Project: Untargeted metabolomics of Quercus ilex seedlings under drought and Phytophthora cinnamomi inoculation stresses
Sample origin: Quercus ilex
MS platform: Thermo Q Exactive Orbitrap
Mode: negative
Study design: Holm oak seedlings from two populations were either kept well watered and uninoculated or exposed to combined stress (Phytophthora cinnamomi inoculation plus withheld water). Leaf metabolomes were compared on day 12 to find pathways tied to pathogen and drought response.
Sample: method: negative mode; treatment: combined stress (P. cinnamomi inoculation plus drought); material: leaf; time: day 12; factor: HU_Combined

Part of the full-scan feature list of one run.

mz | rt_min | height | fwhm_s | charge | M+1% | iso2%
78.9590 | 7.74 | 2.4e6 | 13 | - | - | -
495.1872 | 7.74 | 2.0e6 | 4 | 1 | 28 | -
435.2235 | 7.74 | 1.1e6 | 3 | 1 | 22 | -
113.9887 | 7.74 | 8.6e6 | 3 | - | - | -
112.9822 | 7.74 | 2.6e6 | 5 | - | - | -
271.1551 | 7.74 | 1.4e6 | 3 | 1 | 18 | -
481.2291 | 7.75 | 1.1e6 | 3 | 1 | 23 | -
569.2236 | 7.75 | 1.1e6 | 4 | 1 | 30 | -
799.1878 | 7.75 | 8.2e5 | 4 | 1 | 44 | -
113.9887 | 7.76 | 8.6e6 | 2 | - | - | -
337.1631 | 7.76 | 1.9e6 | 3 | 1 | 17 | -
99.9256 | 7.76 | 8.6e5 | 38 | - | - | -
361.1866 | 7.77 | 4.8e6 | 3 | 1 | 19 | 4
173.1181 | 7.77 | 2.1e6 | 3 | 1 | 11 | -
101.9337 | 7.77 | 2.5e6 | 8 | - | - | -
301.1654 | 7.77 | 1.5e6 | 3 | 1 | 23 | -
125.0242 | 7.77 | 1.4e6 | 136 | - | - | -
113.0250 | 7.77 | 8.8e5 | 2 | - | - | -
445.2442 | 7.78 | 1.8e6 | 6 | 1 | 30 | -
615.3019 | 7.78 | 4.8e6 | 3 | 1 | 35 | 9
683.2893 | 7.78 | 7.6e5 | 3 | 1 | 38 | -
659.2707 | 7.79 | 2.3e6 | 3 | 1 | 39 | 11
215.1286 | 7.79 | 1.7e6 | 3 | 1 | 13 | -
461.2391 | 7.79 | 1.7e6 | 3 | 1 | 23 | -
537.2912 | 7.80 | 1.6e6 | 3 | 1 | 26 | -
513.2332 | 7.81 | 1.8e6 | 3 | 1 | 26 | -
601.3227 | 7.81 | 9.2e5 | 4 | 1 | 40 | -
755.1617 | 7.81 | 9.4e5 | 3 | - | - | -
631.2029 | 7.82 | 3.6e6 | 3 | 1 | 32 | 8
469.2288 | 7.82 | 1.9e6 | 3 | 1 | 26 | 7
523.2392 | 7.83 | 2.1e6 | 3 | 1 | 26 | -
567.3383 | 7.83 | 1.8e6 | 3 | 1 | 31 | -
549.2548 | 7.83 | 1.4e6 | 5 | - | - | -
465.2339 | 7.84 | 1.2e6 | 3 | 1 | 24 | -
363.2751 | 7.84 | 7.6e5 | 5 | - | - | -
559.2756 | 7.84 | 7.6e5 | 3 | 1 | 37 | -
91.0036 | 7.84 | 4.4e6 | 9 | - | - | -
741.1728 | 7.85 | 1.3e6 | 3 | - | - | -
373.2592 | 7.86 | 1.3e6 | 7 | 1 | 26 | -
853.1597 | 7.86 | 1.2e6 | 4 | - | - | -
